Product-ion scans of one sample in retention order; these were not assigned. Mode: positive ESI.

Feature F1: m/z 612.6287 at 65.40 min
151.1174/12
191.2394/14
262.2414/39
355.1700/53
356.1441/45
357.1287/100
358.2125/21
547.7249/16
553.4281/14
554.5406/25
559.7264/20
577.6455/27
594.6970/86
595.6805/84

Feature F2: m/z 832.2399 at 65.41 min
149.0449/30
221.0844/42
225.0430/19
239.0951/17
266.9991/8
281.0511/40
285.0097/22
299.0618/37
341.0177/21
344.9766/8
355.0701/100
359.0285/21
400.9846/12
415.0369/23

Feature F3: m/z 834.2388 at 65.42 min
149.0448/52
221.0843/61
225.0432/26
239.0947/22
281.0511/51
285.0093/29
299.0618/43
341.0173/21
355.0700/100
356.0705/44
357.0674/62
359.0288/22
415.0367/20
417.0342/21

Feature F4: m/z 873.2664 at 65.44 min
184.0739/29
185.0575/9
490.4436/9
599.5403/12
687.7522/50
688.7382/14
689.6241/11
690.6714/8
731.6737/18
812.6616/13
813.6143/100
814.8185/51
854.8385/27
856.0013/23

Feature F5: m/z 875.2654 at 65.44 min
184.0482/32
506.5449/13
601.6954/41
637.3829/60
639.5231/46
689.8279/21
692.6306/32
733.7535/92
734.8181/56
815.6116/45
816.6583/40
831.7006/100
832.6273/48
856.9155/17

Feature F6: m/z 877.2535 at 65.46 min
104.1074/8
149.0450/21
184.0733/77
207.0321/14
221.0845/21
223.0639/56
224.0638/19
225.0430/84
226.0430/22
251.0949/100
252.0955/42
281.0516/16
299.0614/22
735.6245/10

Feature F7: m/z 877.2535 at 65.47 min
207.0575/21
251.0616/87
252.1187/33
369.2153/17
370.2040/13
639.4922/25
693.7344/15
735.7621/100
736.7896/45
817.6265/20
818.7153/35
833.7534/17
858.8783/15
859.7297/16

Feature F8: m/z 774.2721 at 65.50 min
149.0449/40
184.0734/100
221.0844/67
222.0850/19
223.0810/17
225.0430/44
226.0432/11
227.0390/11
239.0950/27
281.0512/20
283.0484/9
295.1030/14
299.0617/18
301.0591/10

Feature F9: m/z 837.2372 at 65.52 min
184.0186/2
355.0840/2
356.1163/3
357.1093/5
358.1037/4
359.1066/3
506.2823/1
653.7625/5
654.6851/1
776.9827/11
777.7708/100
778.7220/35

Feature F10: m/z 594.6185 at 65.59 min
239.2338/23
267.3312/41
269.2934/3
295.3407/63
296.2427/5
328.3920/9
356.3944/5
536.8164/9
541.6568/2
558.8461/3
559.6937/17
576.1185/11
576.7861/73
577.6777/100

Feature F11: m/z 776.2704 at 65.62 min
149.0448/77
151.0415/24
184.0733/73
221.0843/100
222.0848/43
223.0809/73
225.0429/70
226.0433/28
227.0392/46
239.0950/39
241.0914/22
281.0510/25
283.0478/29
301.0590/31

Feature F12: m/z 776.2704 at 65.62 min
221.0987/66
222.0748/34
223.0824/54
295.1272/43
296.1423/39
297.1238/84
298.1124/23
369.2194/42
370.2363/47
371.2026/100
372.1705/33
373.2068/32
652.8221/32
759.3053/98

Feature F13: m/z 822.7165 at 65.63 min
184.0736/30
252.2691/13
264.2687/100
265.2720/10
266.2846/1
282.2795/13
283.2826/1
292.3004/5
396.4203/3
630.6551/1
642.6555/2
644.6712/5
645.6751/1
660.6665/3

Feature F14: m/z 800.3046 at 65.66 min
183.9603/100
184.9489/10
547.3874/2
616.7729/2
658.7782/4
659.7111/9
676.6506/3
739.9504/5
740.6217/12
741.7292/6
756.9380/4
757.7040/3
781.7689/21
782.8273/10

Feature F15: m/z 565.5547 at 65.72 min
155.1763/21
169.1375/21
183.1211/25
197.1687/23
253.2823/40
281.2380/18
291.3002/41
297.3058/49
309.2816/100
536.7056/28
537.6553/29
546.5996/22
547.6194/47
548.5696/21

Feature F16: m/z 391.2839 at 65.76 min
113.0277/28
148.9621/100
166.9653/23
260.0123/1
261.0826/16
279.1040/98
279.9133/1
373.3356/5

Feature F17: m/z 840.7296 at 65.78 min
184.0557/100
185.0128/20
656.7095/21
661.8489/7
700.8497/9
722.7173/9
756.8445/4
781.9725/5
782.7751/7
783.8356/6
794.7318/7
823.2905/8
823.9156/73
832.3414/5

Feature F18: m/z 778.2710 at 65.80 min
124.9997/3
146.9817/16
184.0734/100
185.0770/15
186.0775/4
613.6083/2
631.6294/2
652.5974/4
653.6030/67
654.6103/25

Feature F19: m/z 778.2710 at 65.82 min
184.0213/15
185.0254/5
387.3708/6
390.4070/4
392.4627/18
393.4701/4
637.7755/4
652.7377/6
653.7511/100
654.7786/49
743.6833/10
759.8872/5
760.7959/9
761.5300/7

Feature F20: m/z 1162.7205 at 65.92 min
417.4900/23
537.4175/24
539.4707/96
557.3928/22
559.3840/22
563.5554/21
668.6683/44
797.6595/26
982.0219/26
1061.0736/26
1080.0345/21
1102.2612/29
1129.9497/25
1146.2115/100

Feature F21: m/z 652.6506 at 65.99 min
297.2754/4
300.2948/1
311.3425/4
313.0973/1
355.3951/1
589.8005/5
597.5703/4
607.0731/1
616.8383/3
617.7921/1
620.9532/1
632.8304/1
634.7565/100
635.7185/14

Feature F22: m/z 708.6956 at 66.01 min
409.3739/14
411.4260/6
603.7503/13
607.2660/6
632.7589/51
645.7820/4
648.8328/4
650.7035/84
651.6062/5
652.6251/23
663.5296/100
690.7720/26
691.6854/22
708.7003/41

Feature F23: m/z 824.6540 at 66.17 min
184.0068/100
184.9806/1
510.5322/1
551.5791/2
641.6949/5
661.7975/1
683.7358/12
701.7698/1
764.6771/6
765.7325/47
781.7065/15
806.3174/1
807.0099/3

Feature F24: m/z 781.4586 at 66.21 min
305.3785/1
340.0362/15
389.4513/42
392.3913/1
407.4408/100
639.7803/1
640.7458/2
762.7808/3
763.8807/6
764.5045/20

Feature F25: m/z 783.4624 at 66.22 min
97.1004/3
109.1004/3
146.9817/56
184.0733/100
185.0772/5
324.8784/2
422.0058/2
448.8535/2
577.5153/19
578.5204/11
599.4996/41
600.5049/26
723.4891/25
724.4943/13

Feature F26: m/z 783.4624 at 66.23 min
184.0246/13
340.1463/7
341.0423/3
342.1108/5
389.4740/17
407.4905/35
409.4840/30
599.6553/13
600.6373/9
723.6556/100
724.6479/52
764.8436/8
765.7607/13
766.5724/17

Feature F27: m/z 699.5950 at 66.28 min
251.2592/1
269.3223/5
357.3352/50
375.3582/15
385.4022/3
411.4608/2
429.4089/100
447.3839/2
680.6090/3
681.7209/45

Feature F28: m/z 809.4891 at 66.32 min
124.9999/3
146.9817/23
184.0733/100
185.0767/5
586.5909/2
603.5332/4
604.5916/2
625.5149/6
626.5837/100
749.5015/2
750.5780/44

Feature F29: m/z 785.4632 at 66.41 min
184.0484/79
342.1041/4
601.7163/16
602.7534/5
661.7715/7
670.1328/4
725.0091/8
725.6735/100
726.6541/42
727.7468/3
766.8998/11
767.8658/28
768.7111/10
776.4921/4

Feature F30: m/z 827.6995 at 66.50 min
183.9690/100
185.0270/2
575.5488/1
664.6481/2
686.7596/3
737.8664/1
767.8502/3
768.7163/4
769.7168/2
809.1551/2
809.8812/30
818.2788/1

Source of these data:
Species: Homo sapiens
MS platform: LTQ Orbitrap Velos
Run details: material: primary lung fibroblasts; time: 0 h; treatment: mock infection (no virus); method: lipidomics LC-MS/MS, positive mode, HSS T3, LTQ Orbitrap Velos
Project: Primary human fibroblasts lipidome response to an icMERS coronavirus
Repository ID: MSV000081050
